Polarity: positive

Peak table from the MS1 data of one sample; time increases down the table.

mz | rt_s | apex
308.101 | 232 | 1.3e2
452.020 | 232 | 8.9e1
207.138 | 232 | 4.2e1
757.187 | 233 | 7.9e1
428.161 | 233 | 1.1e2
266.120 | 233 | 9.7e1
452.107 | 233 | 8.6e1
216.138 | 233 | 4.4e1
195.122 | 234 | 1.2e2
175.113 | 234 | 9.1e1
377.146 | 234 | 1.2e2
709.321 | 234 | 9.8e1
393.125 | 234 | 8.4e1
209.151 | 234 | 7.1e1
343.105 | 236 | 4.8e1
346.201 | 236 | 6.6e1
320.014 | 237 | 5.7e1
453.139 | 237 | 4.5e1
798.188 | 237 | 8.1e1
387.120 | 237 | 7.9e1
1212.222 | 237 | 7.9e1
414.071 | 237 | 7.8e1
608.119 | 237 | 6.9e1
503.046 | 237 | 6.6e1
595.144 | 237 | 5.4e1
223.057 | 237 | 4.4e1
378.019 | 237 | 4.1e1
174.969 | 237 | 4.1e1
432.172 | 238 | 1.3e2
175.037 | 238 | 1.1e2
449.100 | 238 | 1.0e2
573.121 | 238 | 5.4e1
145.048 | 238 | 4.4e1
180.085 | 238 | 4.2e1
525.180 | 238 | 3.9e1
209.061 | 238 | 5.8e1
341.128 | 239 | 9.5e1
626.181 | 239 | 7.9e1
1257.295 | 239 | 1.4e2
538.169 | 239 | 9.8e1
843.283 | 239 | 6.0e1
225.147 | 240 | 1.1e2
409.175 | 240 | 4.5e1
441.104 | 240 | 1.0e2
208.140 | 240 | 8.5e1
209.152 | 240 | 7.8e1
149.095 | 240 | 5.5e1
161.132 | 240 | 4.8e1
163.111 | 240 | 4.8e1
135.116 | 240 | 4.7e1
191.031 | 240 | 3.9e1
355.108 | 241 | 1.0e2
977.334 | 241 | 9.5e1
373.115 | 241 | 7.9e1
838.348 | 241 | 5.7e1
815.305 | 241 | 4.9e1
813.275 | 242 | 6.8e1
111.018 | 242 | 5.3e1
130.008 | 244 | 5.7e1
295.116 | 244 | 5.6e1
503.174 | 244 | 5.4e1
130.966 | 246 | 8.5e1
325.098 | 246 | 5.1e1
1181.241 | 249 | 8.5e1
1375.283 | 249 | 6.2e1
698.603 | 249 | 1.1e2
1181.259 | 249 | 7.8e1
355.109 | 249 | 5.5e1
326.055 | 250 | 6.5e1
243.128 | 250 | 4.1e1
325.044 | 251 | 8.2e1
335.149 | 251 | 1.2e2
414.149 | 251 | 8.8e1
1373.295 | 252 | 6.6e1
343.112 | 252 | 5.1e1
509.159 | 252 | 4.4e1
714.217 | 252 | 4.0e1
484.166 | 252 | 1.4e2
1374.291 | 252 | 4.8e1
186.956 | 253 | 6.7e1
303.130 | 253 | 4.7e1
619.104 | 254 | 4.2e1
162.053 | 255 | 1.5e2
648.054 | 255 | 1.2e2
520.162 | 255 | 7.5e1
487.018 | 255 | 4.3e1
700.138 | 255 | 6.1e1
698.146 | 256 | 1.3e2
361.081 | 256 | 1.0e2
345.110 | 256 | 8.3e1
991.301 | 256 | 5.9e1
109.027 | 256 | 5.3e1
699.145 | 256 | 1.2e2
417.058 | 256 | 1.0e2
479.084 | 256 | 6.8e1
305.116 | 256 | 5.5e1
301.967 | 256 | 3.9e1
450.101 | 257 | 7.0e1
441.163 | 257 | 4.7e1
193.123 | 257 | 4.5e1
251.092 | 258 | 7.0e1
1361.305 | 258 | 6.1e1
664.197 | 258 | 4.1e1
519.184 | 258 | 8.4e1
625.150 | 259 | 1.4e2
520.169 | 259 | 8.9e1
537.190 | 259 | 8.8e1
237.192 | 260 | 1.4e2
235.417 | 260 | 1.0e2
353.161 | 260 | 5.2e1
741.189 | 261 | 1.2e2
575.151 | 261 | 7.2e1
481.123 | 262 | 8.7e1
409.172 | 262 | 7.3e1
109.064 | 262 | 7.1e1
826.264 | 262 | 4.2e1
315.128 | 263 | 7.9e1
520.314 | 263 | 7.0e1
440.102 | 263 | 4.4e1
102.011 | 263 | 4.1e1
186.954 | 263 | 6.1e1
102.013 | 263 | 5.5e1
128.951 | 264 | 7.6e1
512.187 | 265 | 1.4e2
219.096 | 265 | 8.6e1
558.172 | 266 | 1.1e2
535.979 | 266 | 1.1e2
118.032 | 266 | 1.3e2
206.048 | 266 | 9.5e1
205.041 | 266 | 8.8e1
452.020 | 266 | 7.9e1
239.058 | 266 | 6.5e1
422.006 | 266 | 5.9e1
880.154 | 266 | 4.9e1
878.159 | 266 | 4.9e1
532.986 | 266 | 4.2e1
423.059 | 267 | 8.5e1
831.293 | 268 | 5.1e1
816.304 | 268 | 3.9e1
141.958 | 269 | 8.0e1
186.951 | 269 | 4.7e1
334.209 | 270 | 4.6e1
741.193 | 271 | 5.1e1
797.311 | 272 | 9.5e1
564.338 | 272 | 5.5e1
387.191 | 272 | 6.4e1
409.169 | 272 | 5.5e1
123.081 | 272 | 5.1e1
165.126 | 273 | 1.5e2
189.124 | 273 | 1.2e2
425.147 | 273 | 7.3e1
336.136 | 273 | 7.2e1
107.084 | 273 | 6.8e1
183.135 | 273 | 6.6e1
149.095 | 273 | 6.0e1
482.122 | 273 | 5.3e1
151.073 | 273 | 4.9e1
179.141 | 273 | 3.9e1
239.127 | 273 | 5.5e1
1181.238 | 275 | 4.1e1
632.057 | 275 | 1.2e2
674.092 | 275 | 1.1e2
1064.142 | 275 | 6.8e1
1157.283 | 275 | 5.1e1
1212.201 | 275 | 4.9e1
420.752 | 275 | 4.0e1
528.041 | 276 | 1.4e2
287.048 | 276 | 5.2e1
569.062 | 277 | 4.8e1
961.345 | 278 | 1.0e2
341.130 | 279 | 1.0e2
538.208 | 279 | 8.1e1
520.176 | 279 | 6.9e1
323.122 | 279 | 6.8e1
311.120 | 279 | 9.7e1
358.133 | 279 | 4.8e1
387.191 | 280 | 5.0e1
609.159 | 280 | 7.4e1
576.106 | 280 | 5.9e1
540.228 | 281 | 1.1e2
335.056 | 281 | 3.9e1
783.277 | 282 | 1.3e2
512.189 | 283 | 9.7e1
334.208 | 283 | 3.9e1
374.133 | 283 | 1.4e2
369.107 | 283 | 4.2e1
397.150 | 284 | 4.9e1
186.954 | 285 | 6.7e1
130.008 | 285 | 5.9e1
325.098 | 286 | 1.1e2
857.301 | 286 | 5.1e1
552.188 | 286 | 4.4e1
443.106 | 287 | 1.3e2
355.107 | 287 | 1.3e2
419.143 | 287 | 8.5e1
137.058 | 287 | 7.7e1
179.071 | 287 | 5.3e1
373.116 | 287 | 4.9e1
105.032 | 287 | 4.3e1
859.249 | 287 | 4.2e1
464.198 | 287 | 1.3e2
123.043 | 287 | 1.2e2
147.043 | 288 | 7.5e1
225.074 | 288 | 4.8e1
128.952 | 289 | 6.4e1
394.999 | 291 | 1.1e2
413.002 | 291 | 6.6e1
342.079 | 292 | 1.3e2
351.008 | 292 | 6.3e1
426.147 | 292 | 1.3e2
531.094 | 292 | 1.2e2
373.071 | 292 | 1.1e2
695.123 | 292 | 1.1e2
1362.258 | 292 | 7.3e1
226.080 | 292 | 5.9e1
1400.183 | 292 | 5.8e1
499.064 | 292 | 5.6e1
803.092 | 292 | 4.6e1
1218.677 | 292 | 4.5e1
776.054 | 292 | 4.3e1
1021.201 | 293 | 1.4e2
1059.110 | 293 | 1.3e2
331.110 | 293 | 1.2e2
391.055 | 293 | 1.1e2
547.119 | 293 | 1.1e2
369.088 | 293 | 1.1e2
663.098 | 293 | 9.9e1
1399.161 | 293 | 9.4e1
393.060 | 293 | 9.4e1
1143.161 | 293 | 9.1e1
1361.271 | 293 | 8.7e1
720.098 | 293 | 8.5e1
326.053 | 293 | 7.3e1
193.124 | 293 | 6.9e1
696.141 | 293 | 6.6e1
1383.210 | 293 | 6.2e1
1043.163 | 293 | 6.2e1
1048.646 | 293 | 5.8e1
384.113 | 293 | 5.7e1
885.169 | 293 | 5.7e1
1070.130 | 293 | 5.7e1
870.128 | 293 | 5.2e1
661.118 | 293 | 5.0e1
1089.113 | 293 | 4.6e1
708.096 | 293 | 4.4e1
758.137 | 293 | 3.9e1
503.100 | 293 | 1.3e2
700.607 | 293 | 7.4e1
1036.213 | 293 | 5.2e1
666.108 | 293 | 5.1e1
559.074 | 293 | 4.9e1
655.191 | 294 | 1.0e2
619.058 | 294 | 7.9e1
601.040 | 294 | 6.6e1
411.995 | 294 | 5.6e1
589.089 | 294 | 4.9e1
436.019 | 294 | 1.4e2
350.001 | 294 | 1.1e2
128.953 | 294 | 3.9e1
335.151 | 295 | 5.8e1
229.974 | 295 | 7.8e1
513.070 | 297 | 1.2e2
355.057 | 297 | 9.4e1
1078.105 | 297 | 8.2e1
327.063 | 297 | 7.7e1
732.053 | 297 | 7.1e1
343.101 | 297 | 6.4e1
335.156 | 297 | 4.9e1
372.118 | 297 | 1.4e2
733.056 | 297 | 1.3e2
730.079 | 297 | 1.1e2
393.991 | 297 | 9.2e1
386.133 | 297 | 6.9e1
207.288 | 297 | 6.7e1
503.108 | 297 | 6.1e1
945.311 | 297 | 5.7e1
700.148 | 297 | 5.5e1
875.240 | 297 | 5.4e1
392.037 | 297 | 4.5e1
867.159 | 297 | 4.1e1
1072.112 | 297 | 4.1e1
690.065 | 297 | 4.0e1
739.051 | 298 | 1.3e2
373.124 | 298 | 6.6e1
381.031 | 298 | 5.5e1
1128.037 | 298 | 5.0e1
305.023 | 298 | 4.4e1
700.162 | 298 | 7.5e1
650.102 | 298 | 5.2e1
369.095 | 298 | 5.1e1
929.148 | 299 | 4.7e1
1040.041 | 299 | 4.1e1
371.197 | 301 | 6.7e1
1182.253 | 301 | 4.5e1
209.154 | 301 | 7.4e1
257.143 | 302 | 6.2e1
493.162 | 302 | 4.9e1
355.109 | 302 | 3.9e1
718.244 | 302 | 6.8e1
341.128 | 303 | 9.3e1
538.210 | 303 | 6.4e1
182.188 | 303 | 1.3e2
186.955 | 304 | 6.1e1
602.275 | 304 | 4.6e1
102.012 | 304 | 4.1e1
573.252 | 305 | 5.9e1
231.045 | 305 | 4.1e1
612.092 | 306 | 7.4e1
317.045 | 306 | 6.0e1
335.052 | 306 | 1.4e2
559.183 | 306 | 1.3e2
207.135 | 306 | 8.3e1
541.168 | 306 | 7.8e1
613.093 | 306 | 6.1e1
576.210 | 307 | 4.3e1
191.139 | 307 | 8.1e1
182.078 | 308 | 1.1e2
317.139 | 308 | 4.0e1
335.154 | 308 | 7.1e1
164.070 | 308 | 4.1e1
128.951 | 310 | 6.7e1
400.137 | 311 | 6.4e1
384.139 | 312 | 1.1e2
518.012 | 312 | 8.2e1
238.090 | 312 | 6.1e1
437.047 | 312 | 9.9e1
209.151 | 313 | 8.3e1
188.108 | 313 | 7.7e1
664.271 | 313 | 6.3e1
124.112 | 313 | 5.0e1
128.953 | 314 | 6.5e1
409.162 | 314 | 4.7e1
149.042 | 315 | 4.5e1
472.144 | 315 | 9.7e1
502.155 | 316 | 6.2e1
747.292 | 318 | 9.6e1
487.109 | 318 | 6.4e1
481.173 | 318 | 4.6e1
154.988 | 318 | 4.2e1
799.276 | 318 | 6.3e1
335.053 | 318 | 5.1e1
130.005 | 319 | 6.1e1
191.140 | 319 | 6.4e1
662.257 | 319 | 4.4e1
783.269 | 319 | 4.1e1
388.152 | 320 | 6.7e1
209.153 | 320 | 4.1e1
839.301 | 320 | 1.2e2
823.295 | 320 | 8.2e1
617.230 | 320 | 4.1e1
642.228 | 322 | 9.1e1
541.172 | 323 | 1.1e2
541.167 | 324 | 1.0e2
440.062 | 324 | 6.8e1
602.270 | 324 | 4.6e1
369.109 | 324 | 7.1e1
130.008 | 324 | 6.4e1
154.985 | 326 | 4.1e1
662.256 | 327 | 7.8e1
207.062 | 328 | 4.9e1
102.013 | 328 | 5.0e1
186.955 | 330 | 7.5e1
130.007 | 330 | 6.4e1
871.287 | 331 | 6.8e1
610.188 | 331 | 4.6e1
182.080 | 331 | 4.7e1
335.152 | 333 | 5.1e1
182.077 | 333 | 3.9e1
154.990 | 334 | 4.5e1
369.113 | 337 | 4.2e1
413.131 | 340 | 4.1e1
575.150 | 341 | 6.2e1
128.951 | 342 | 7.5e1
335.052 | 342 | 4.4e1
665.253 | 343 | 7.9e1
154.987 | 343 | 4.8e1
351.100 | 343 | 5.0e1
207.150 | 343 | 4.5e1
592.158 | 344 | 8.1e1
207.063 | 344 | 7.8e1
647.092 | 344 | 4.2e1
559.178 | 344 | 4.1e1
809.286 | 344 | 1.2e2
209.151 | 344 | 7.2e1
603.258 | 345 | 4.5e1
617.117 | 345 | 4.3e1
309.221 | 346 | 6.3e1
191.141 | 348 | 7.9e1
616.290 | 349 | 6.6e1
510.103 | 349 | 4.7e1
439.181 | 350 | 8.0e1
252.104 | 353 | 1.3e2
414.151 | 353 | 1.5e2
434.062 | 353 | 1.2e2
502.068 | 353 | 7.1e1
536.018 | 353 | 6.7e1
766.105 | 353 | 6.0e1
892.256 | 353 | 5.6e1
420.134 | 353 | 5.2e1
979.138 | 353 | 4.2e1
